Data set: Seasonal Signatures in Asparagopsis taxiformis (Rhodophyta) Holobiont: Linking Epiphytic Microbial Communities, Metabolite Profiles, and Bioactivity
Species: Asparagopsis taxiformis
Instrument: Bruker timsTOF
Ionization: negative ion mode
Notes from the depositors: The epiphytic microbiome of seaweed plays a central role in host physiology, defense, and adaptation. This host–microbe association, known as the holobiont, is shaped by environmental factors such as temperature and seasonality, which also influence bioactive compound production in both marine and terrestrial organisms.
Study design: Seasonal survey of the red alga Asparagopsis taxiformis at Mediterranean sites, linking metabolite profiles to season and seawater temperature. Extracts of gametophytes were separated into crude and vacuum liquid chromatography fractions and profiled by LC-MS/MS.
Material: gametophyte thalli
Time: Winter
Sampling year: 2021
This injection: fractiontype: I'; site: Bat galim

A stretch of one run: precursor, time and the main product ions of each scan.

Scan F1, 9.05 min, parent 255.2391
237.225:100

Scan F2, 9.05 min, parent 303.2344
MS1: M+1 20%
256.241:12 303.233:100

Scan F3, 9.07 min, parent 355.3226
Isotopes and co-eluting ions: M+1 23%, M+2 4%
355.322:100

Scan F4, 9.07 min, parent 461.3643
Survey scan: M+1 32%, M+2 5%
461.364:100

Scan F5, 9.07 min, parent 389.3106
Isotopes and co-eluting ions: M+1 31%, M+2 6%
322.982:51 329.288:56 346.324:48 389.313:100

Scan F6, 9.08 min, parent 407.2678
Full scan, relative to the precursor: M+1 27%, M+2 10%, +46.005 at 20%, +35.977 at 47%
388.811:5 389.255:100 390.258:22 391.256:5 407.267:16

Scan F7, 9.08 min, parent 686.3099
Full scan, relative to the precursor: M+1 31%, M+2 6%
312.293:100 641.576:47

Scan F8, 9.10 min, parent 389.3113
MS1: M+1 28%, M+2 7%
345.318:63 389.311:100

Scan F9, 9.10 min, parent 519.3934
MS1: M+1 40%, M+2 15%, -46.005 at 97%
110.976:36 465.246:43 473.368:44 473.387:100 473.407:37 474.390:35

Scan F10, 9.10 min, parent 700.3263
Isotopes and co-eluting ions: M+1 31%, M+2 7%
312.293:100 313.295:31 496.283:31 641.575:48

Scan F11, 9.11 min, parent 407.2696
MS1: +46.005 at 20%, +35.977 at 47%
389.256:100 390.258:23 407.264:31

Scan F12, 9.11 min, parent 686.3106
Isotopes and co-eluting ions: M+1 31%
312.291:68 355.322:100

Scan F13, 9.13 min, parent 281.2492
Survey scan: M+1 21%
281.248:100

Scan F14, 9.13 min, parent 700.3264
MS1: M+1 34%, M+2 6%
312.291:100 313.298:36 456.273:23 476.268:19 496.264:26 641.567:44 641.575:42 642.571:43

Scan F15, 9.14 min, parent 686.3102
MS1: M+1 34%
312.284:100 312.294:75 496.288:74

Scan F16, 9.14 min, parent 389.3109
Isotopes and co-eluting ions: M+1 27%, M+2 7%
329.288:51 345.319:56 389.307:100

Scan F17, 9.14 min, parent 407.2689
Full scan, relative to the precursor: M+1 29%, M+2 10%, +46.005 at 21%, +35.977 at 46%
152.968:12 389.257:100 390.259:26 391.233:10 391.254:8 407.267:36

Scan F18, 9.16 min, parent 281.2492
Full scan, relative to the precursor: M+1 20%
281.249:100 281.281:1

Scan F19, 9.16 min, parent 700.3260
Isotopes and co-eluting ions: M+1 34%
264.993:34 312.292:100 516.289:40 641.573:50 642.561:26 656.411:39

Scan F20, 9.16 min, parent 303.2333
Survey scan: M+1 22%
230.633:6 303.234:100

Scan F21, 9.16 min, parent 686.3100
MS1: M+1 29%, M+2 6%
641.571:100

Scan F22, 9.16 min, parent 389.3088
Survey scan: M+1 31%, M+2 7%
389.307:100

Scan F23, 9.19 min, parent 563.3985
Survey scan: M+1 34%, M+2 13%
213.185:52 214.186:20 243.194:25 281.252:66 282.249:23 319.194:17 349.205:28 349.210:28 563.399:100

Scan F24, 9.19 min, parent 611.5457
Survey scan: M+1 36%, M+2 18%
281.249:100 282.254:19 533.350:6

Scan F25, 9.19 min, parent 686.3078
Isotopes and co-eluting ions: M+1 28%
281.249:30 312.292:100 313.176:34

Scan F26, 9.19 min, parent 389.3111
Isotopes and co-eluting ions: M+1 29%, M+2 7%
329.289:43 389.307:100

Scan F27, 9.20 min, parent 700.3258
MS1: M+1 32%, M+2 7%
305.007:16 312.292:100 313.290:22 313.297:17 496.276:18 506.204:11 641.575:32 642.577:15 655.429:16

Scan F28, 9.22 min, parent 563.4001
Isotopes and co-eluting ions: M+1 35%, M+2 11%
213.186:69 243.197:25 281.252:46 282.252:17 349.206:43 395.355:21 509.265:21 563.402:100

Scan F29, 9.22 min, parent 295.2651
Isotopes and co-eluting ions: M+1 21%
295.267:100

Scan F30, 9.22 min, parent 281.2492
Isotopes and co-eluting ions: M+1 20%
281.249:100

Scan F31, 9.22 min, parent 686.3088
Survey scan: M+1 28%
641.574:100

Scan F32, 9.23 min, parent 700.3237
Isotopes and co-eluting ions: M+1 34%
126.906:28 312.292:100 313.278:15 313.294:30 456.273:16 476.279:20 579.554:15 641.578:40 642.578:20

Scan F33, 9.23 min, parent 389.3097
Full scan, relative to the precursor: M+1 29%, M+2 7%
329.289:97 389.304:100

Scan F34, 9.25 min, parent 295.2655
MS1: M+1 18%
295.265:100

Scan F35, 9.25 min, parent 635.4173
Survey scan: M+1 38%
179.057:100

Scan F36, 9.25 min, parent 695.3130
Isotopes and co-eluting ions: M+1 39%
695.314:100

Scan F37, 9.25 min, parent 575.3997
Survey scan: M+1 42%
225.187:55 269.248:41 349.204:62 575.398:100

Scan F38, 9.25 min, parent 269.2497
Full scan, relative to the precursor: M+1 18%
269.247:100

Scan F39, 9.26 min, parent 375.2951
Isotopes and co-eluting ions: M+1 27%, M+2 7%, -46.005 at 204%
281.251:100

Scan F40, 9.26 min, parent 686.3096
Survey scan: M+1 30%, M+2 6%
312.288:100 641.580:87

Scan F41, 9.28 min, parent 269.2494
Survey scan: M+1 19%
269.249:100

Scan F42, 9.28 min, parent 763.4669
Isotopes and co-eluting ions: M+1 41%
126.906:6 161.100:8 761.504:4 763.469:100

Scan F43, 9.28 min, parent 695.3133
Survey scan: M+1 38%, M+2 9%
126.904:24 695.312:100

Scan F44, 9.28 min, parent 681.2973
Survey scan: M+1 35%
126.906:100

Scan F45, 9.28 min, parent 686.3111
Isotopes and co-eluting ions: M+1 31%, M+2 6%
641.564:100

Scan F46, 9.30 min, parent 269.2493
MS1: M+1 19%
137.446:5 269.248:100

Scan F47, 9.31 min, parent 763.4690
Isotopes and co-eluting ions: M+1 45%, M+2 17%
126.904:8 329.289:10 763.467:100

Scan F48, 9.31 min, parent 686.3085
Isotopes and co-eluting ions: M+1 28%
126.906:35 312.290:73 476.279:42 641.575:100

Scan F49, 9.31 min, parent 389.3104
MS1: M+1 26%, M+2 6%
329.289:100

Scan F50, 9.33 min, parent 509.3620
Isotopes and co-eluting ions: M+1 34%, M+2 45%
126.905:100

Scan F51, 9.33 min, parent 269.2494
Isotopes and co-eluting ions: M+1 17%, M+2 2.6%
269.249:100

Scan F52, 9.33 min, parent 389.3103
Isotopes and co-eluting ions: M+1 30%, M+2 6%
329.273:36 329.291:100

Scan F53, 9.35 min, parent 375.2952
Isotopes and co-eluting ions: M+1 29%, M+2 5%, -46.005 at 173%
281.251:100

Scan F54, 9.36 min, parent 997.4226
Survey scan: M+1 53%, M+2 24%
997.426:100

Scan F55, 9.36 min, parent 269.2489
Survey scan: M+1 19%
269.250:100

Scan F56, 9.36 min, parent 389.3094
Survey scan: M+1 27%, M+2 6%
329.293:100 389.304:78

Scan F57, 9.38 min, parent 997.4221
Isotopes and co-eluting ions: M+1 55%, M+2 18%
126.905:19 869.497:7 997.420:100

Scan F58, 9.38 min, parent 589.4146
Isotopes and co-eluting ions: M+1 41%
112.986:14 239.201:70 281.251:14 349.206:54 480.080:13 589.416:100

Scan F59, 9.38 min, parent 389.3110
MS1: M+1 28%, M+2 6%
329.286:100

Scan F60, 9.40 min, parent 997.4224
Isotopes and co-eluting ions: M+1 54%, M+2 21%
126.906:11 937.594:6 997.424:100

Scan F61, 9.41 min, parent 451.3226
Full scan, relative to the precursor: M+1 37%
363.183:20 364.188:26 387.272:14 389.257:32 407.265:100 407.331:24 408.336:14 434.260:21 451.322:66

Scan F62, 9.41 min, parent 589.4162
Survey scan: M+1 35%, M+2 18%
112.986:22 239.199:34 349.207:45 589.411:100

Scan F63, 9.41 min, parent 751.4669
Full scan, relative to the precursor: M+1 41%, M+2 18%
751.468:100
